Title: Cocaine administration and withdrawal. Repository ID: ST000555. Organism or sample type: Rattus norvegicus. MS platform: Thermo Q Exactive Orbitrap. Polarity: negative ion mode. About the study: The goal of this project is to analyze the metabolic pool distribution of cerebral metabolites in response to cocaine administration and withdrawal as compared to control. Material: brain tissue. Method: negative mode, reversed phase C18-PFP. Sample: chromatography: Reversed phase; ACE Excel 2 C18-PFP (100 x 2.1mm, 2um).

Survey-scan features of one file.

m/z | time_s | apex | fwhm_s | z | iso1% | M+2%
147.0 | 35 | 1.1e6 | 3 | 1 | 5 | -
268.9 | 35 | 5.3e5 | 2 | 1 | 5 | -
292.9 | 35 | 4.4e5 | 2 | - | - | -
366.8 | 35 | 3.2e5 | 2 | - | - | -
259.0 | 35 | 2.6e5 | 3 | 1 | 9 | 7
356.9 | 35 | 2.3e5 | 2 | - | - | -
129.0 | 35 | 2.2e5 | 3 | 1 | 9 | -
390.7 | 35 | 1.4e5 | 2 | - | - | -
343.0 | 35 | 1.1e5 | 2 | - | - | -
117.0 | 35 | 1.1e5 | 2 | 1 | 6 | -
454.8 | 35 | 1.0e5 | 2 | - | - | -
430.9 | 35 | 8.5e4 | 3 | - | - | -
440.7 | 35 | 6.8e4 | 2 | - | - | -
464.7 | 35 | 6.3e4 | 2 | - | - | -
87.0 | 35 | 5.1e4 | 3 | - | - | -
386.9 | 35 | 4.6e4 | 2 | - | - | -
488.7 | 35 | 4.0e4 | 2 | - | - | -
96.9 | 36 | 8.4e5 | 2 | 1 | 0 | 2
171.0 | 36 | 6.4e5 | 3 | 1 | 3 | 2
300.1 | 36 | 2.3e5 | 2 | 1 | 11 | -
397.9 | 36 | 1.9e5 | 2 | 1 | 27 | -
174.0 | 36 | 9.5e4 | 2 | - | - | -
495.7 | 36 | 7.2e4 | 2 | 1 | 17 | -
177.0 | 36 | 6.8e4 | 2 | - | - | -
464.5 | 36 | 6.5e4 | 2 | - | - | -
289.1 | 36 | 6.2e4 | 4 | - | - | -
103.1 | 36 | 6.1e4 | 3 | - | - | -
472.0 | 36 | 5.4e4 | 2 | - | - | -
145.0 | 36 | 4.0e4 | 2 | - | - | -
528.2 | 36 | 3.8e4 | 4 | - | - | -
161.1 | 36 | 3.7e4 | 2 | - | - | -
629.7 | 36 | 3.7e4 | 1 | - | - | -
188.1 | 36 | 6.7e4 | 2 | - | - | -
573.8 | 36 | 5.4e4 | 2 | 1 | 49 | -
433.7 | 36 | 4.9e4 | 2 | - | - | -
238.0 | 36 | 1.6e5 | 2 | - | - | -
518.9 | 36 | 8.1e4 | 3 | 1 | 28 | -
475.9 | 36 | 7.0e4 | 2 | 1 | 30 | -
280.1 | 36 | 6.2e4 | 2 | - | - | -
561.9 | 36 | 5.7e4 | 2 | - | - | -
504.8 | 36 | 4.3e4 | 1 | - | - | -
336.0 | 36 | 4.2e4 | 2 | - | - | -
659.8 | 36 | 4.1e4 | 3 | - | - | -
146.0 | 37 | 2.5e6 | 2 | - | - | -
244.0 | 37 | 3.6e5 | 2 | - | - | -
140.0 | 37 | 3.1e5 | 2 | 1 | 5 | 1
258.1 | 37 | 2.4e5 | 2 | - | - | -
102.1 | 37 | 2.2e5 | 2 | - | - | -
469.8 | 37 | 1.9e5 | 2 | 1 | 12 | -
132.0 | 37 | 1.8e5 | 2 | - | - | -
128.0 | 37 | 1.5e5 | 2 | - | - | -
426.9 | 37 | 7.9e4 | 2 | - | - | -
421.0 | 37 | 7.5e4 | 2 | - | - | -
287.1 | 37 | 7.1e4 | 2 | - | - | -
323.1 | 37 | 6.9e4 | 2 | - | - | -
464.0 | 37 | 6.0e4 | 1 | - | - | -
241.1 | 37 | 5.1e4 | 2 | - | - | -
193.1 | 37 | 4.6e4 | 2 | - | - | -
157.0 | 37 | 3.8e4 | 3 | - | - | -
333.1 | 37 | 2.6e6 | 2 | 1 | 9 | 3
195.0 | 37 | 1.4e6 | 2 | 1 | 8 | 2
328.9 | 37 | 1.6e5 | 2 | - | - | -
218.0 | 37 | 1.4e5 | 2 | - | - | -
281.1 | 37 | 5.4e4 | 3 | - | - | -
658.9 | 37 | 5.2e4 | 2 | - | - | -
656.6 | 37 | 4.7e4 | 3 | - | - | -
160.1 | 37 | 4.6e4 | 2 | - | - | -
653.0 | 37 | 4.1e4 | 2 | 1 | 24 | -
201.1 | 37 | 3.9e4 | 3 | - | - | -
165.0 | 38 | 3.0e5 | 2 | 1 | 7 | -
135.1 | 38 | 1.3e5 | 2 | - | - | -
309.1 | 38 | 5.0e4 | 1 | - | - | -
390.9 | 38 | 4.4e4 | 2 | - | - | -
606.0 | 38 | 5.4e4 | 2 | - | - | -
245.0 | 38 | 1.5e5 | 2 | 1 | 28 | 8
236.1 | 38 | 9.9e4 | 2 | - | - | -
266.9 | 38 | 7.0e4 | 6 | - | - | -
124.0 | 39 | 5.7e5 | 3 | - | - | -
104.0 | 39 | 2.1e5 | 2 | - | - | -
451.2 | 39 | 5.0e4 | 1 | 1 | 35 | -
183.0 | 39 | 4.9e4 | 2 | - | - | -
352.0 | 39 | 4.7e4 | 4 | - | - | -
252.0 | 39 | 4.5e4 | 4 | - | - | -
361.0 | 39 | 4.4e4 | 4 | - | - | -
388.8 | 39 | 4.4e4 | 2 | 1 | 34 | -
445.2 | 39 | 4.0e4 | 1 | 1 | 44 | -
419.2 | 39 | 3.9e4 | 2 | - | - | -
214.0 | 39 | 8.8e5 | 2 | 1 | 9 | 3
89.0 | 39 | 5.1e5 | 3 | - | - | -
145.0 | 39 | 2.6e5 | 3 | - | - | -
88.0 | 39 | 1.9e5 | 2 | - | - | -
304.1 | 39 | 8.9e4 | 2 | - | - | -
401.0 | 39 | 6.2e4 | 4 | - | - | -
291.1 | 39 | 6.0e4 | 2 | - | - | -
282.9 | 39 | 5.2e4 | 2 | - | - | -
311.0 | 39 | 4.5e4 | 2 | - | - | -
284.0 | 39 | 4.4e4 | 2 | - | - | -
402.0 | 39 | 3.8e4 | 3 | - | - | -
118.0 | 40 | 7.8e5 | 2 | - | - | -
305.2 | 40 | 1.8e5 | 2 | 1 | 23 | 22
